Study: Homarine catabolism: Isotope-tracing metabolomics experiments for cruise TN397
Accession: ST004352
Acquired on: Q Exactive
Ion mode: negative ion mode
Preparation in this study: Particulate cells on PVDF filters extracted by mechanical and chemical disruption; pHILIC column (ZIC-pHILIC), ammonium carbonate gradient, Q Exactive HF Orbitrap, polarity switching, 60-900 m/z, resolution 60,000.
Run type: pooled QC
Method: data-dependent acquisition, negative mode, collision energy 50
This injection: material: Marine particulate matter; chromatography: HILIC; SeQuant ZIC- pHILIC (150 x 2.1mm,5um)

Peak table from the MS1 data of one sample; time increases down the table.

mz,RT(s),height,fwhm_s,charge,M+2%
130.040,1112,1.2e5,4,-,-
107.024,1112,1.2e5,2,-,-
121.051,1112,1.1e5,4,-,-
66.008,1112,8.7e4,2,-,-
121.040,1112,7.6e4,2,-,-
75.007,1112,1.3e5,19,-,-
115.075,1113,1.7e5,2,-,-
116.927,1113,1.6e5,43,-,-
96.959,1114,2.3e5,2,-,-
122.035,1114,1.1e5,4,-,-
99.019,1114,1.1e5,67,-,-
80.964,1115,2.3e5,2,-,-
61.115,1116,1.0e5,4,-,-
61.016,1117,2.2e5,2,-,-
96.959,1118,2.4e5,9,-,-
61.017,1118,3.7e5,2,-,-
80.964,1118,2.6e5,4,-,-
91.029,1119,3.4e5,3,-,-
122.035,1119,1.0e5,2,-,-
61.017,1120,4.2e5,1,-,-
121.028,1120,1.2e5,12,-,-
115.075,1121,1.9e5,13,-,-
122.035,1122,1.0e5,2,-,-
80.964,1123,2.4e5,8,-,-
91.029,1123,5.3e5,2,-,-
107.035,1123,5.2e5,2,-,-
61.017,1123,3.7e5,2,-,-
76.987,1123,3.6e5,1,-,-
132.056,1123,2.4e5,2,1,-
136.051,1123,2.1e5,1,-,-
145.051,1123,2.0e5,2,-,-
122.035,1123,1.9e5,1,-,-
134.035,1123,1.7e5,1,-,-
148.051,1123,1.5e5,2,-,-
93.008,1123,1.5e5,1,-,-
120.056,1123,1.3e5,2,-,-
131.035,1123,1.3e5,2,-,-
90.009,1123,1.3e5,2,-,-
118.040,1123,1.3e5,2,-,-
163.062,1123,1.2e5,1,-,-
